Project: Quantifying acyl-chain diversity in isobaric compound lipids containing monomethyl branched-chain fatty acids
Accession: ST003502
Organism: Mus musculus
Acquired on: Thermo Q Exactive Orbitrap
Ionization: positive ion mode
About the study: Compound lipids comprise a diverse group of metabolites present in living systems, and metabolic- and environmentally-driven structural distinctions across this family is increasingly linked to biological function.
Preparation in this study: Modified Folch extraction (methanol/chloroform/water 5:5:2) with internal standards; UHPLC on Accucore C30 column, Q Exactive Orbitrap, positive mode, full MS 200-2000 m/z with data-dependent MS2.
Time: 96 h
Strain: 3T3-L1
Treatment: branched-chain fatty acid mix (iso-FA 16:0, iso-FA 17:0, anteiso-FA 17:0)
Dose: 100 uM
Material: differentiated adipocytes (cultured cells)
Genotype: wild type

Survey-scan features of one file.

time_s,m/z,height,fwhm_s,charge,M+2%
468,655.3345,4.8e5,67,-,-
469,710.3937,3.1e5,65,-,-
469,681.3423,3.7e5,64,-,-
470,738.4250,6.4e5,67,-,-
482,420.3313,9.0e5,44,-,-
483,448.3626,8.6e5,42,-,-
524,510.3547,5.1e5,80,1,-
524,359.3707,1.7e6,49,-,-
526,374.3255,8.7e5,36,-,-
526,317.2579,8.3e5,34,-,-
526,333.2820,3.1e5,33,-,-
527,346.2943,1.3e6,36,1,4
529,301.2366,1.6e6,35,1,-
529,332.2787,1.7e6,35,-,-
529,241.1792,1.4e6,33,1,-
529,260.1930,1.0e6,35,-,-
529,353.2081,5.0e5,33,-,-
529,388.3412,4.9e5,37,-,-
557,438.2970,5.1e5,41,-,-
597,314.3415,3.0e5,44,1,3
631,400.3780,3.2e5,28,-,-
641,374.3623,2.5e6,35,1,3
663,732.5530,1.8e6,1,1,18
663,760.5837,1.4e6,1,1,-
663,758.5684,7.9e5,1,1,-
663,746.5681,6.9e5,1,1,13
663,730.5376,4.1e5,1,1,-
673,354.3360,6.0e5,32,-,-
674,848.7687,3.4e5,1,1,-
674,820.7376,3.2e5,1,1,-
674,822.7532,3.0e5,1,1,-
676,820.7377,7.1e5,1,1,-
676,848.7687,6.5e5,1,1,-
676,822.7527,5.9e5,1,1,-
676,850.7837,5.2e5,1,1,28
676,336.3255,3.6e5,33,-,-
676,846.7537,3.3e5,1,1,-
676,876.8000,3.2e5,1,1,-
680,524.3707,2.7e6,34,-,-
683,525.3740,7.5e5,33,1,-
690,732.5529,1.6e6,1,1,21
690,760.5840,1.6e6,1,1,14
690,758.5685,6.8e5,1,1,-
690,746.5685,6.5e5,1,1,16
690,788.6149,3.9e5,1,1,12
690,730.5375,3.2e5,1,1,-
690,774.5993,3.1e5,1,1,-
696,382.4402,6.2e5,30,-,-
716,482.3236,6.7e5,32,-,-
717,820.7377,8.7e5,1,1,-
717,848.7689,8.7e5,1,1,-
717,822.7527,8.3e5,1,1,-
717,850.7837,6.0e5,1,1,26
717,846.7537,4.3e5,1,1,-
717,876.8001,3.6e5,1,1,-
717,836.7686,3.4e5,1,1,26
717,818.7224,3.4e5,2,1,-
748,388.3415,3.2e5,23,-,-
750,368.4244,5.7e5,34,1,4
753,406.2522,4.0e5,35,-,-
760,343.2836,4.5e5,24,-,-
763,848.7690,4.1e5,2,1,-
763,850.7843,3.9e5,2,1,-
763,822.7529,3.7e5,1,1,-
763,820.7377,3.5e5,1,1,-
765,848.7690,3.4e5,1,1,-
769,848.7690,3.8e5,1,1,-
769,822.7530,3.7e5,1,1,-
769,820.7375,3.3e5,1,1,-
769,850.7840,3.2e5,1,1,29
779,822.7529,3.0e5,1,1,-
781,822.7528,7.0e5,1,1,-
781,820.7375,6.9e5,1,1,-
781,848.7687,6.8e5,1,1,-
781,850.7832,6.0e5,1,1,27
781,876.8002,3.6e5,1,1,-
781,340.3931,3.3e5,28,1,-
781,846.7530,3.2e5,1,1,-
781,836.7684,3.1e5,1,1,-
783,732.5526,6.9e5,1,1,-
783,760.5838,5.3e5,1,-,-
785,822.7533,4.7e5,1,1,-
785,848.7687,4.6e5,1,1,-
785,820.7377,4.5e5,1,1,-
785,850.7838,3.6e5,1,1,29
791,848.7691,3.0e5,1,1,-
799,431.3835,3.4e5,21,1,-
801,848.7685,3.5e5,1,1,-
810,822.7524,7.8e5,1,1,-
810,848.7682,7.1e5,1,1,-
810,820.7370,6.9e5,1,1,-
810,850.7834,6.6e5,1,1,27
810,876.7998,3.3e5,1,1,-
810,836.7684,3.2e5,1,1,-
810,846.7529,3.1e5,1,1,-
820,850.7839,4.9e5,2,1,-
820,848.7692,4.7e5,2,1,-
820,822.7529,4.2e5,2,1,-
820,820.7375,4.0e5,2,1,-
820,288.9213,3.1e5,616,1,-
822,539.3480,6.7e5,14,1,4
824,822.7520,1.9e6,2,1,-
824,820.7372,1.8e6,2,1,-
824,848.7683,1.8e6,2,1,-
824,850.7833,1.5e6,2,1,26
824,876.7998,8.5e5,2,1,-
824,846.7532,8.4e5,2,1,-
824,836.7681,7.3e5,2,1,-
824,834.7531,6.8e5,2,1,-
824,794.7215,6.1e5,2,1,-
824,818.7221,6.0e5,2,1,-
824,878.8139,5.5e5,2,1,19
824,808.7370,5.4e5,2,1,-
824,874.7845,5.3e5,2,1,-
824,862.7843,5.1e5,2,1,-
824,792.7057,4.4e5,2,-,-
824,864.7995,4.3e5,2,1,-
824,543.3816,4.0e5,17,-,-
824,827.7078,3.7e5,2,1,-
824,825.6925,3.6e5,2,1,-
824,806.7217,3.2e5,2,1,-
827,822.7525,1.4e6,1,1,-
827,848.7685,1.3e6,1,1,-
827,820.7372,1.3e6,1,1,-
827,850.7835,1.1e6,1,1,29
827,565.3635,8.9e5,15,1,6
827,876.8001,6.6e5,1,1,-
827,846.7532,6.3e5,1,1,-
827,236.0831,6.2e5,22,-,-
827,836.7681,5.8e5,1,1,29
827,834.7529,5.1e5,1,1,-
827,818.7216,4.7e5,1,1,-
827,825.6925,4.5e5,1,1,-
827,794.7214,4.4e5,1,1,-
827,808.7372,4.1e5,1,1,-
827,878.8136,4.1e5,1,1,-
827,862.7841,4.0e5,1,1,-
827,827.7073,4.0e5,1,1,-
827,874.7844,4.0e5,1,1,-
827,864.7990,3.6e5,1,1,22
827,405.2442,3.0e5,24,-,-
830,363.2520,5.7e5,117,-,-
833,848.7692,3.8e5,2,1,-
833,850.7837,3.4e5,2,-,-
833,822.7528,3.3e5,2,1,-
833,820.7378,3.1e5,2,1,-
840,848.7686,5.5e5,1,1,-
840,822.7525,5.3e5,1,1,-
840,820.7374,4.9e5,1,1,-
840,850.7835,4.7e5,1,1,-
840,876.7998,3.2e5,1,1,-
842,848.7691,4.3e5,1,1,-
842,822.7527,4.3e5,1,1,-
842,850.7841,4.0e5,2,1,-
842,820.7375,3.4e5,1,1,-
846,822.7525,7.3e5,1,1,29
846,848.7685,6.6e5,1,1,-
846,820.7372,6.5e5,1,1,-
846,850.7833,5.1e5,1,1,27
846,876.7998,3.4e5,1,1,-
846,846.7533,3.1e5,1,1,-
848,678.4702,4.1e5,28,-,-
849,848.7682,1.5e6,2,1,-
849,822.7524,1.4e6,2,1,-
849,850.7835,1.4e6,2,1,26
849,820.7371,1.3e6,2,1,-
849,876.7993,7.5e5,2,1,-
849,846.7529,6.7e5,2,1,-
849,836.7677,5.9e5,2,1,-
849,878.8137,5.0e5,2,1,-
849,834.7530,4.8e5,2,1,-
849,862.7842,4.4e5,2,1,-
849,794.7215,4.1e5,2,-,-
849,864.7989,4.1e5,2,1,24
849,874.7843,4.0e5,2,1,-
849,808.7372,3.9e5,2,1,-
849,818.7218,3.9e5,2,1,-
849,792.7059,3.2e5,2,1,-
849,408.3098,3.9e5,75,-,-
856,820.7374,1.1e6,1,1,-
856,848.7682,1.1e6,1,1,-
856,822.7524,1.1e6,1,1,-
856,850.7834,9.3e5,1,1,27
856,846.7529,5.3e5,1,1,-
856,876.7997,5.3e5,1,1,-
856,836.7682,4.6e5,1,1,-
856,818.7216,3.9e5,2,1,-
856,794.7213,3.6e5,2,1,-
856,862.7843,3.4e5,2,1,-
856,834.7531,3.4e5,1,1,-
856,808.7368,3.3e5,2,-,-
856,878.8131,3.2e5,1,1,-
859,848.7681,7.3e5,1,1,-
859,850.7832,7.2e5,1,1,-
859,822.7523,6.8e5,1,1,-
859,820.7372,6.6e5,1,-,-
859,876.7995,4.2e5,1,1,-
862,822.7520,2.0e6,1,1,-
862,820.7369,1.8e6,1,1,-
862,848.7679,1.7e6,1,1,-
